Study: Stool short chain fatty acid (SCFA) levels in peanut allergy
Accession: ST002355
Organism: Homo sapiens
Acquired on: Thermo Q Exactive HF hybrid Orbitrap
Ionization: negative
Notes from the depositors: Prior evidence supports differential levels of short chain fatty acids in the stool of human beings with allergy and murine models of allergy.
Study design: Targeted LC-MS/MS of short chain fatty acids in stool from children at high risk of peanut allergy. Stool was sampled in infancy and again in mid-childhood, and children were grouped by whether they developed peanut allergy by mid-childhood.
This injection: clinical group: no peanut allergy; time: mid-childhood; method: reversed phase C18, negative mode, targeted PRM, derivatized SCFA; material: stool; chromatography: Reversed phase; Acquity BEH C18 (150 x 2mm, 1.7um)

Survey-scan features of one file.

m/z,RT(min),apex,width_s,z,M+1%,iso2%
215.010,9.87,2.8e4,1,-,-,-
368.978,9.87,2.7e4,4,-,-,-
384.082,9.87,2.2e4,4,-,-,-
321.121,9.87,1.4e4,3,-,-,-
404.983,9.87,7.0e3,4,-,-,-
311.092,9.87,6.3e3,3,-,-,-
171.020,9.87,5.3e3,9,-,-,-
319.890,9.87,5.2e3,3,-,-,-
316.094,9.88,8.7e3,2,-,-,-
367.988,9.88,8.5e3,3,-,-,-
482.999,9.88,8.3e3,4,-,-,-
415.012,9.88,7.0e3,3,-,-,-
287.913,9.88,5.1e3,9,-,-,-
369.985,9.88,5.6e3,2,-,-,-
271.086,9.88,1.8e4,4,-,-,-
182.921,9.88,1.5e4,4,-,-,-
354.122,9.88,7.9e3,4,-,-,-
350.015,9.88,7.2e3,3,-,-,-
339.911,9.89,6.8e3,7,-,-,-
370.975,9.89,5.6e3,2,-,-,-
249.905,9.89,5.4e3,21,-,-,-
174.997,9.90,2.0e4,6,-,-,-
235.991,9.90,1.5e4,6,-,-,-
181.016,9.90,9.5e3,6,-,-,-
183.913,9.90,5.9e3,5,-,-,-
433.838,9.90,5.1e3,19,-,-,-
339.912,9.90,9.3e3,7,-,-,-
207.984,9.90,5.7e3,30,-,-,-
492.807,9.91,5.2e3,11,-,-,-
431.230,9.91,7.1e3,3,-,-,-
310.124,9.91,6.8e3,3,-,-,-
155.046,9.91,5.9e3,8,-,-,-
326.855,9.91,5.3e3,32,-,-,-
174.914,9.92,1.8e4,3,-,-,-
182.921,9.92,1.3e4,2,-,-,-
154.918,9.92,6.0e3,59,-,-,-
264.119,9.93,9.6e3,3,-,-,-
276.923,9.93,5.3e3,4,-,-,-
320.865,9.93,5.1e3,4,-,-,-
174.998,9.93,1.8e4,1,-,-,-
235.992,9.93,1.3e4,1,-,-,-
198.922,9.93,5.4e3,21,-,-,-
308.126,9.93,5.1e3,2,-,-,-
366.931,9.94,6.3e3,26,-,-,-
183.913,9.94,5.1e3,2,-,-,-
226.029,9.95,2.3e4,3,-,-,-
182.921,9.95,1.3e4,3,-,-,-
190.948,9.95,1.1e4,1,-,-,-
266.079,9.95,1.0e4,3,-,-,-
324.096,9.95,5.9e3,3,-,-,-
261.100,9.95,7.4e3,3,-,-,-
366.888,9.95,6.5e3,9,-,-,-
307.106,9.96,5.7e3,3,-,-,-
366.105,9.96,5.5e3,2,-,-,-
374.137,9.97,2.6e4,2,1,23,-
391.127,9.97,2.2e4,3,-,-,-
336.176,9.97,3.2e4,6,1,18,-
174.915,9.97,2.0e4,6,-,-,-
235.862,9.97,1.5e4,9,-,-,-
364.108,9.97,1.2e4,3,-,-,-
180.930,9.97,9.6e3,7,-,-,-
310.107,9.97,5.6e3,2,-,-,-
227.967,9.97,5.4e3,11,-,-,-
331.080,9.98,1.7e4,3,-,-,-
215.010,9.98,1.7e4,2,-,-,-
373.102,9.98,6.8e3,2,-,-,-
172.929,9.98,5.8e3,13,-,-,-
188.951,9.98,3.1e4,4,-,-,-
251.127,9.98,1.4e4,4,-,-,-
394.977,9.98,1.1e4,27,-,-,-
399.002,9.98,7.4e3,3,-,-,-
362.942,9.98,6.0e3,40,-,-,-
354.896,9.98,5.4e3,9,-,-,-
194.966,9.98,5.2e3,4,-,-,-
174.996,9.99,1.9e4,3,-,-,-
235.989,9.99,1.3e4,3,-,-,-
181.016,9.99,9.1e3,5,-,-,-
343.064,9.99,1.5e4,3,-,-,-
355.856,9.99,6.1e3,41,-,-,-
242.876,9.99,5.9e3,9,-,-,-
345.061,9.99,5.5e3,2,-,-,-
216.967,9.99,5.1e3,8,-,-,-
307.088,10.00,2.6e4,3,-,-,-
353.093,10.00,2.5e4,3,1,14,-
190.948,10.00,1.8e4,11,-,-,-
256.940,10.01,8.1e3,9,-,-,-
371.087,10.01,5.5e3,2,-,-,-
181.017,10.02,8.2e3,2,-,-,-
169.050,10.02,5.3e3,6,-,-,-
492.807,10.02,5.2e3,6,-,-,-
344.230,10.02,2.1e4,2,1,16,-
256.022,10.02,5.4e3,7,-,-,-
174.915,10.04,1.5e4,4,-,-,-
207.976,10.04,5.3e3,7,-,-,-
188.951,10.04,3.3e4,2,-,-,-
443.170,10.04,7.0e3,2,-,-,-
461.161,10.04,5.6e3,17,-,-,-
300.161,10.05,1.1e4,2,-,-,-
180.931,10.05,5.6e3,2,-,-,-
346.167,10.05,5.6e3,2,-,-,-
